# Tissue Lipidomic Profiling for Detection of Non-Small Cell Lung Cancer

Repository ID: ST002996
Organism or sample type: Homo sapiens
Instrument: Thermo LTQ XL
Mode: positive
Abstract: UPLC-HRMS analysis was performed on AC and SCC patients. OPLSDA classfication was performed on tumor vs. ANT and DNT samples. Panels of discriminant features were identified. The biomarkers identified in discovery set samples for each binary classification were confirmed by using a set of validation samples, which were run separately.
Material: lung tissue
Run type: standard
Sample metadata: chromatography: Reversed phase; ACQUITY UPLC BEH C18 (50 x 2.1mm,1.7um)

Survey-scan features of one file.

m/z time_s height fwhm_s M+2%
170.154 88 2.0e5 13 -
265.252 88 1.9e5 6 -
350.305 88 1.7e5 16 -
154.005 88 1.6e5 71 -
107.086 88 1.6e5 5 -
435.364 88 1.4e5 11 -
207.138 88 1.4e5 12 -
153.091 88 1.3e5 8 -
505.421 88 1.3e5 30 -
142.050 88 1.3e5 164 -
213.160 88 1.3e5 51 -
141.102 88 1.3e5 26 -
199.075 88 1.2e5 33 -
102.076 88 1.1e5 5 -
133.101 89 4.9e5 14 -
109.102 89 4.5e5 13 -
286.237 89 4.4e5 14 -
183.174 89 4.3e5 11 -
266.152 89 3.9e5 16 -
791.648 89 3.4e5 7 -
459.416 89 3.1e5 7 -
131.086 89 3.0e5 13 -
135.117 89 2.8e5 14 -
180.175 89 2.7e5 14 -
151.112 89 2.6e5 13 -
123.117 89 2.5e5 12 -
386.326 89 2.5e5 13 -
156.138 89 1.5e5 21 -
237.185 89 1.5e5 15 -
353.324 89 1.4e5 8 -
123.081 89 1.2e5 21 -
179.143 89 1.2e5 13 -
221.190 89 1.2e5 9 -
165.127 89 1.2e5 12 -
142.159 89 1.1e5 7 -
212.118 89 1.1e5 22 -
448.303 89 1.0e5 15 -
166.086 89 9.2e4 26 -
294.204 90 1.7e5 9 -
573.557 90 1.3e5 11 -
278.209 91 3.5e5 15 -
408.368 91 2.3e5 11 -
254.211 91 2.3e5 8 -
249.206 91 1.9e5 6 -
445.212 91 1.8e5 20 -
190.979 91 1.2e5 35 -
252.157 91 1.0e5 14 -
312.166 91 1.0e5 19 -
276.196 91 9.5e4 39 -
415.236 93 4.0e5 6 -
685.577 93 3.7e5 5 -
690.533 93 3.6e5 5 -
543.331 93 3.6e5 5 -
714.605 93 3.2e5 5 -
353.266 93 3.0e5 5 -
707.502 93 3.0e5 5 -
313.274 93 2.7e5 9 -
184.064 93 2.4e5 91 -
331.284 93 2.2e5 5 -
239.200 93 1.9e5 13 -
559.304 93 1.8e5 5 -
259.039 93 1.6e5 283 -
294.243 93 1.5e5 8 -
308.295 93 1.4e5 9 -
610.184 93 1.2e5 34 -
236.168 93 1.2e5 14 -
828.619 93 1.2e5 14 -
144.066 93 1.1e5 112 -
401.248 93 1.1e5 5 -
173.081 93 1.1e5 34 -
446.378 94 3.0e5 14 -
297.262 94 2.1e5 11 -
251.200 94 1.9e5 41 -
445.120 94 1.8e5 7 -
146.165 94 1.7e5 142 -
141.091 94 1.6e5 18 -
328.285 94 1.5e5 8 -
116.071 94 1.4e5 123 -
314.269 94 1.3e5 25 -
364.342 94 1.2e5 14 -
663.454 94 1.1e5 17 -
658.412 94 1.1e5 24 -
212.165 94 1.0e5 21 -
243.064 94 9.9e4 11 -
128.107 95 2.3e5 24 -
248.162 95 1.9e5 9 -
121.101 95 1.7e5 14 -
140.082 95 1.7e5 115 -
277.050 95 1.5e5 141 -
199.169 95 1.5e5 8 -
138.103 95 1.5e5 379 -
526.333 95 1.5e5 55 -
111.081 95 1.2e5 8 -
111.092 95 1.2e5 87 -
153.066 95 9.3e4 44 -
141.983 95 9.2e4 58 -
227.164 96 4.3e5 7 -
529.530 96 4.3e5 12 -
262.201 96 3.5e5 12 -
237.148 96 3.1e5 7 -
264.157 96 2.5e5 13 -
216.196 96 2.0e5 7 -
263.210 96 1.7e5 6 -
473.395 96 1.7e5 20 -
229.227 96 1.4e5 21 -
461.273 96 1.4e5 35 -
167.107 96 1.1e5 44 -
113.060 96 1.1e5 96 -
164.082 96 9.9e4 110 -
340.321 97 4.8e5 8 -
471.416 97 4.0e5 16 -
254.173 97 2.0e5 15 -
109.076 97 1.3e5 112 -
154.097 97 1.3e5 40 -
347.316 97 1.1e5 12 -
319.304 99 2.9e5 48 -
161.082 99 1.2e5 85 -
141.164 99 1.1e5 20 -
215.164 99 9.6e4 6 -
340.394 100 1.7e5 7 -
517.494 100 1.7e5 7 -
130.086 100 1.2e5 118 -
394.353 100 1.1e5 8 -
453.441 101 2.2e5 9 -
327.201 101 1.0e5 77 -
474.285 101 7.4e4 12 -
475.424 102 9.5e4 5 -
230.175 102 9.3e4 5 -
133.097 102 8.9e4 11 -
137.082 102 7.8e4 9 -
195.138 102 7.8e4 9 -
291.272 102 7.2e4 7 -
103.956 103 1.2e5 79 -
614.887 103 1.0e5 31 -
155.081 103 9.2e4 8 -
162.103 103 8.7e4 41 -
437.374 103 8.6e4 5 -
284.228 103 8.5e4 6 -
266.013 103 8.3e4 19 -
168.016 103 7.1e4 7 -
386.399 104 9.7e4 13 -
507.272 104 9.1e4 20 -
636.900 104 8.9e4 13 -
182.985 106 3.5e5 5 -
394.308 106 9.0e4 12 -
356.292 106 7.2e4 7 -
206.067 106 6.9e4 8 -
409.339 106 6.7e4 7 -
186.981 106 6.7e4 12 -
320.316 107 1.4e5 39 -
404.350 107 1.2e5 6 -
410.348 107 1.1e5 8 -
477.367 107 8.5e4 14 -
169.097 107 8.0e4 12 -
382.368 108 1.2e5 6 -
790.672 108 1.2e5 33 -
172.170 108 8.4e4 33 -
316.309 109 3.4e5 14 -
325.113 109 8.1e4 8 -
422.326 109 6.6e4 13 -
188.128 109 6.3e4 6 -
296.024 110 1.1e5 34 -
526.505 112 2.2e5 7 -
635.497 112 2.2e5 8 -
497.431 112 1.6e5 9 -
506.417 112 1.4e5 6 -
352.246 112 1.1e5 52 -
119.090 112 1.0e5 34 -
246.101 112 8.4e4 60 -
218.211 112 6.4e4 7 -
525.510 113 2.7e5 8 -
595.505 113 1.9e5 7 -
237.153 113 1.0e5 19 -
127.039 113 9.2e4 8 -
242.284 113 9.0e4 11 -
300.290 113 8.9e4 18 -
414.431 114 3.8e5 7 -
642.210 114 3.6e5 6 -
789.669 114 2.5e5 33 -
593.158 114 2.3e5 6 -
328.321 114 1.9e5 8 -
209.096 114 1.5e5 288 -
312.326 114 9.9e4 15 -
153.091 114 9.1e4 31 -
175.098 114 8.7e4 14 -
181.988 114 8.4e4 20 -
429.388 114 8.4e4 14 -
537.166 114 8.0e4 12 -
165.102 114 7.9e4 18 -
818.613 114 6.4e4 9 -
445.120 115 4.1e5 8 -
633.150 115 2.6e5 6 -
355.070 115 2.4e5 8 -
649.124 115 2.3e5 5 -
619.466 115 1.8e5 7 -
306.300 115 1.3e5 37 -
241.074 115 1.2e5 5 -
220.170 115 9.6e4 33 -
152.107 115 6.3e4 12 -
223.063 116 4.8e5 8 -
